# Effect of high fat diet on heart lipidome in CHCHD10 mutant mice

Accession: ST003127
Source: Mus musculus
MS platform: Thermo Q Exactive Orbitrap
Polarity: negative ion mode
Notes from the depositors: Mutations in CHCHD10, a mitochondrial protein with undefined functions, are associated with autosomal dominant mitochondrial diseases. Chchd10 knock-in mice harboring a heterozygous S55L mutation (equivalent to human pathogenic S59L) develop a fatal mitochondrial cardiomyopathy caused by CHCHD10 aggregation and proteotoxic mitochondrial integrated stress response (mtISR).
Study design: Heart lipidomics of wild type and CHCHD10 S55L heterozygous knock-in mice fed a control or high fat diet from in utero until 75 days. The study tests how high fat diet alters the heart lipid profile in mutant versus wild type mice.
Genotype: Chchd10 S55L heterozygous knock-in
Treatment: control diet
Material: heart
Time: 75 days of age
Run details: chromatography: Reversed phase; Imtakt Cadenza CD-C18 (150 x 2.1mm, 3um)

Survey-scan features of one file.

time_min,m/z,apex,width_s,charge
16.40,809.518,2.0e5,12,-
16.40,895.496,1.1e5,10,1
16.40,986.468,1.0e5,13,-
16.40,629.515,8.7e4,9,-
16.40,934.500,7.0e4,6,-
16.42,1559.075,3.2e5,8,1
16.42,941.488,1.2e5,8,-
16.42,1575.050,8.5e4,6,-
16.44,840.574,8.9e4,14,-
16.44,716.502,5.9e4,6,-
16.46,924.498,4.6e5,10,1
16.46,919.506,3.4e5,8,1
16.46,902.517,3.1e5,8,-
16.46,979.452,3.0e5,8,1
16.46,872.486,2.9e5,8,1
16.46,249.978,2.3e5,6,-
16.46,747.496,2.3e5,14,-
16.46,866.555,2.0e5,14,-
16.46,975.456,1.5e5,7,1
16.46,932.503,1.3e5,9,-
16.46,940.474,9.5e4,8,-
16.46,235.925,9.2e4,5,-
16.46,634.881,8.9e4,23,-
16.46,1479.108,8.8e4,7,1
16.46,992.486,8.0e4,8,1
16.46,294.179,7.9e4,9,-
16.48,918.480,3.2e5,9,-
16.48,1485.203,1.4e5,7,1
16.48,773.612,1.1e5,9,-
16.50,1566.072,2.8e5,8,1
16.50,208.635,2.4e5,9,-
16.50,844.528,2.4e5,8,1
16.50,1529.127,2.3e5,8,1
16.50,892.571,1.8e5,6,1
16.50,936.453,1.4e5,7,1
16.50,312.172,9.1e4,14,-
16.50,208.760,7.9e4,7,-
16.52,850.623,5.0e5,8,1
16.52,799.628,3.2e5,8,1
16.52,1572.168,2.9e5,8,1
16.52,903.521,2.7e5,12,-
16.52,793.533,2.2e5,8,1
16.52,208.885,1.2e5,9,-
16.52,695.993,9.5e4,8,-
16.54,744.498,5.3e5,12,-
16.54,722.613,3.8e5,7,1
16.54,772.608,2.7e5,8,-
16.54,766.513,1.1e5,7,-
16.54,207.635,9.9e4,6,-
16.55,781.631,5.3e5,10,-
16.55,671.466,2.5e5,9,-
16.55,962.535,2.3e5,7,-
16.55,810.567,1.9e5,8,1
16.57,723.497,5.2e5,9,-
16.57,1558.103,3.2e5,8,1
16.57,206.643,2.5e5,8,-
16.57,956.518,2.2e5,6,-
16.57,759.518,2.2e5,6,-
16.57,910.520,2.1e5,6,-
16.57,206.894,1.3e5,7,-
16.59,692.000,3.4e5,118,-
16.59,1564.199,3.0e5,9,1
16.61,792.521,2.3e5,7,-
16.61,213.826,1.8e5,5,-
16.63,724.500,2.4e5,10,-
16.65,1021.526,1.7e5,10,-
16.67,1015.510,4.0e5,11,1
16.67,221.267,1.6e5,10,-
16.69,231.931,4.6e5,32,-
16.69,1026.475,3.6e5,10,1
16.69,869.569,3.1e5,16,-
16.71,884.857,4.9e5,9,1
16.71,221.641,4.8e5,13,-
16.71,985.476,3.0e5,9,-
16.71,691.002,2.9e5,7,-
16.71,221.892,8.1e4,10,-
16.73,969.511,3.5e5,10,1
16.73,732.496,3.2e5,13,1
16.73,1193.751,3.2e5,9,-
16.73,886.222,2.6e5,9,-
16.75,842.549,2.7e5,17,-
16.75,205.148,8.4e4,8,-
16.77,1545.068,4.3e5,10,-
16.77,933.550,4.1e5,11,-
16.77,880.599,2.1e5,8,-
16.77,473.282,1.1e5,11,-
16.78,293.176,4.3e5,14,-
16.78,1570.082,4.0e5,9,1
16.78,920.565,3.9e5,11,1
16.80,339.199,2.2e5,14,-
16.80,847.484,1.7e5,5,-
16.80,221.516,1.4e5,15,-
16.80,822.528,1.1e5,9,-
16.82,726.509,2.4e5,7,-
16.84,874.560,3.8e5,13,-
16.84,872.485,2.2e5,5,-
16.84,758.513,2.1e5,13,1
16.84,634.881,1.5e5,7,-
16.84,208.734,5.8e4,5,-
16.86,1578.052,4.9e5,6,1
16.86,876.575,3.7e5,10,-
16.86,851.521,1.6e5,6,-
16.88,824.540,1.5e5,5,-
16.88,210.634,6.8e4,5,-
16.90,586.331,2.2e5,8,-
16.92,772.529,3.7e5,10,-
16.92,868.572,1.5e5,8,-
16.94,775.543,2.0e5,7,-
16.96,585.328,4.5e5,11,-
16.98,801.954,3.8e5,10,-
16.98,932.520,3.5e5,9,1
16.98,200.893,3.5e5,9,-
16.98,699.496,3.3e5,11,1
16.98,854.529,3.2e5,7,-
16.98,200.519,1.5e5,7,-
16.99,747.573,4.5e5,15,-
16.99,803.152,3.3e5,7,1
17.01,742.506,3.3e5,7,-
17.01,1577.110,2.1e5,11,-
17.01,200.768,1.3e5,11,-
17.01,215.390,8.3e4,9,-
17.05,1594.113,5.2e5,15,1
17.07,929.537,4.9e5,17,1
17.07,878.554,3.2e5,13,-
17.07,1497.046,1.9e5,6,-
17.07,1574.103,1.7e5,8,-
17.07,203.855,1.6e5,9,-
17.07,829.205,1.5e5,9,-
17.09,207.146,2.9e5,11,-
17.09,747.590,2.5e5,9,-
17.09,207.397,1.6e5,8,-
17.11,865.579,4.7e5,11,-
17.11,207.272,6.4e4,8,-
17.13,912.537,2.4e5,10,1
17.13,880.549,2.2e5,10,-
17.15,815.505,4.9e5,14,1
17.15,958.533,2.1e5,10,1
17.15,879.558,1.9e5,10,-
17.15,271.046,4.6e4,22,-
17.17,824.544,4.6e5,14,1
17.17,822.565,1.8e5,11,1
17.17,379.268,9.3e4,8,-
17.19,964.551,2.2e5,8,1
17.19,748.575,1.0e5,6,-
17.19,942.555,8.6e4,6,-
17.19,753.541,5.0e4,12,-
17.20,953.536,2.0e5,10,1
17.20,858.524,1.6e5,10,-
17.20,235.926,1.2e5,15,-
17.22,817.570,1.4e5,8,-
17.22,752.524,8.2e4,9,-
17.22,766.569,6.3e4,6,-
17.24,823.486,2.7e5,10,-
17.24,748.567,1.3e5,18,-
17.24,1590.068,9.2e4,9,1
17.24,650.949,7.4e4,13,-
17.26,899.565,4.9e5,14,-
17.26,840.577,3.9e5,10,1
17.26,857.601,2.3e5,8,-
17.26,874.483,2.1e5,9,1
17.26,857.515,1.4e5,10,-
17.26,689.557,1.3e5,7,-
17.26,1443.089,1.3e5,6,-
17.26,1487.030,1.2e5,7,1
17.28,801.504,3.5e5,10,-
17.28,904.570,3.3e5,10,1
17.28,868.465,2.9e5,9,1
17.28,1500.004,2.4e5,5,1
17.28,938.584,1.6e5,6,-
17.28,1544.089,1.5e5,9,1
17.28,739.039,1.2e5,9,-
17.28,901.572,1.1e5,7,-
17.28,881.602,1.0e5,9,-
17.30,809.514,2.4e5,13,-
17.30,708.498,2.4e5,8,1
17.30,822.471,2.2e5,9,-
17.30,925.593,1.7e5,13,-
17.30,937.582,1.7e5,8,-
17.30,1513.049,1.3e5,8,-
17.32,1547.089,5.1e5,9,-
17.32,696.498,2.7e5,11,1
17.32,904.608,2.7e5,11,1
17.32,824.488,2.0e5,11,-
17.32,738.597,1.8e5,7,-
17.32,967.018,1.1e5,8,-
17.34,920.564,4.8e5,11,1
17.34,869.567,3.1e5,13,-
17.34,842.547,2.9e5,9,1
17.34,1556.097,1.4e5,9,1
17.34,734.538,1.2e5,7,-
17.36,1595.111,1.8e5,10,-
17.36,793.555,1.6e5,9,-
17.36,761.553,1.4e5,17,1
17.38,1552.052,3.9e5,9,1
17.38,561.523,3.7e5,10,1
17.38,827.520,2.8e5,13,-
17.38,894.481,2.0e5,13,1
17.38,578.513,2.0e5,9,-
17.38,1491.112,1.7e5,7,-
17.38,1571.105,1.5e5,14,-
